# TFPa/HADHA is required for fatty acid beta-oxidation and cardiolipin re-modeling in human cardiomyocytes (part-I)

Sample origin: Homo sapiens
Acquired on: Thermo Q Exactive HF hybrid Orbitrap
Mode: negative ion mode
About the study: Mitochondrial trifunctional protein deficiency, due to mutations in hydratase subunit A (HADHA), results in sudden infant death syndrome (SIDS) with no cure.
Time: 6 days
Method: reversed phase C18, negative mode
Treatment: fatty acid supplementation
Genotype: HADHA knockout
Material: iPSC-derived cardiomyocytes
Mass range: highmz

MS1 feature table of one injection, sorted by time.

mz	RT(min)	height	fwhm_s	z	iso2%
1486.1186	4.73	1.8e4	2	2	-
1450.0722	4.73	1.8e4	1	-	-
1499.6084	4.74	3.6e4	3	-	-
1916.3580	4.74	2.8e4	1	-	-
1539.5746	4.74	2.5e4	2	-	-
1514.0321	4.74	6.2e4	3	1	-
1429.0494	4.74	3.9e4	2	-	-
1692.0383	4.74	3.9e4	3	1	64
1438.0653	4.74	2.7e4	2	1	-
1513.1204	4.74	2.6e4	3	-	-
1517.1049	4.74	2.5e4	3	-	-
1419.0264	4.74	2.5e4	3	1	-
1386.9213	4.74	2.4e4	3	-	-
1936.3499	4.74	2.1e4	3	1	63
1931.8490	4.74	2.0e4	3	-	-
1402.0417	4.74	1.9e4	2	1	-
1686.0189	4.74	1.7e4	5	1	-
1538.0956	4.74	7.4e4	2	-	-
1622.0476	4.74	7.4e4	3	1	-
1552.5810	4.74	6.1e4	3	1	17
1489.5942	4.74	4.6e4	3	1	-
1611.1026	4.74	4.1e4	3	-	-
1906.8543	4.74	3.3e4	3	-	-
1551.5819	4.74	3.3e4	3	-	-
1511.6135	4.74	3.3e4	2	2	-
1500.1044	4.74	3.3e4	2	-	-
1918.8510	4.74	2.7e4	3	-	-
1618.0947	4.74	2.5e4	2	-	-
1510.6123	4.74	2.2e4	2	-	-
1931.3535	4.74	2.1e4	3	1	-
1498.6130	4.74	1.9e4	2	-	-
1929.3533	4.74	1.9e4	3	-	-
1563.5971	4.74	1.8e4	2	1	108
1927.8555	4.74	1.8e4	3	-	-
1933.8612	4.74	1.8e4	1	-	-
1450.8372	4.75	1.8e4	2	2	-
1415.8269	4.75	1.7e4	2	1	-
1666.1120	4.75	2.6e4	2	-	-
1482.0764	4.76	6.5e4	2	1	46
1667.1141	4.76	2.5e4	3	1	-
1474.0531	4.76	2.5e4	2	-	-
1648.0657	4.76	5.5e4	2	1	87
1519.1561	4.76	2.4e4	1	1	59
1516.1293	4.76	2.1e4	1	-	-
1331.7673	4.76	1.9e4	2	-	-
1564.0575	4.77	4.5e4	2	-	-
1578.0953	4.77	3.6e4	3	1	64
1598.1392	4.77	3.0e4	4	-	-
1330.7661	4.77	2.5e4	2	2	-
1506.1239	4.77	2.0e4	2	-	-
1593.0917	4.77	1.2e5	2	-	-
1498.0768	4.77	8.8e4	3	1	67
1543.0728	4.77	5.1e4	3	-	-
1379.0126	4.77	2.4e4	3	1	43
1745.0594	4.77	2.2e4	2	1	-
1583.0341	4.77	1.7e4	2	-	-
1617.1442	4.77	3.8e4	2	-	-
1663.1300	4.77	1.8e4	3	1	-
1614.0830	4.77	1.7e4	3	1	-
1719.1419	4.78	2.0e4	2	1	85
1607.0943	4.78	2.8e4	2	-	-
1599.1474	4.78	2.5e4	2	-	-
1590.0774	4.78	9.0e4	4	1	-
1723.0960	4.78	6.8e4	2	1	-
1675.0956	4.78	6.6e4	2	1	86
1687.1001	4.78	6.5e4	2	1	85
1604.1168	4.78	4.8e4	3	1	62
1616.1528	4.78	4.8e4	3	1	45
1729.1378	4.78	4.6e4	2	1	-
1576.0722	4.78	4.3e4	2	1	-
1824.1341	4.78	3.2e4	2	-	-
1699.0851	4.78	2.9e4	2	-	-
1769.0987	4.78	2.8e4	2	1	66
1991.3415	4.78	2.7e4	3	1	79
1673.0720	4.78	2.7e4	2	1	-
1659.0775	4.78	2.5e4	3	1	-
1748.0948	4.78	2.1e4	3	1	-
1560.0472	4.78	2.0e4	1	1	-
1601.0578	4.78	2.0e4	1	-	-
1493.0558	4.78	1.7e4	2	-	-
1801.1305	4.78	3.9e4	2	-	-
1783.1192	4.78	2.4e4	2	1	57
1341.8032	4.78	2.2e4	2	1	36
1826.1418	4.78	2.0e4	2	-	-
1706.1021	4.78	1.8e4	2	-	-
1700.0953	4.79	2.4e4	3	-	-
1494.0496	4.79	9.8e4	3	1	-
1651.0836	4.79	7.1e4	3	1	-
1825.1388	4.79	3.1e4	2	-	-
1405.0274	4.79	2.6e4	4	1	-
1657.0663	4.79	2.5e4	2	1	-
1602.0656	4.79	2.2e4	2	-	-
1635.0797	4.80	9.0e4	2	1	58
1726.1185	4.80	8.4e4	2	1	107
1631.0476	4.80	7.8e4	2	1	57
1562.0465	4.80	6.0e4	2	1	-
1484.0053	4.80	1.8e4	2	1	87
1534.0405	4.80	5.8e4	2	1	91
1695.1424	4.81	1.3e5	2	1	55
1751.1291	4.81	1.1e5	2	1	65
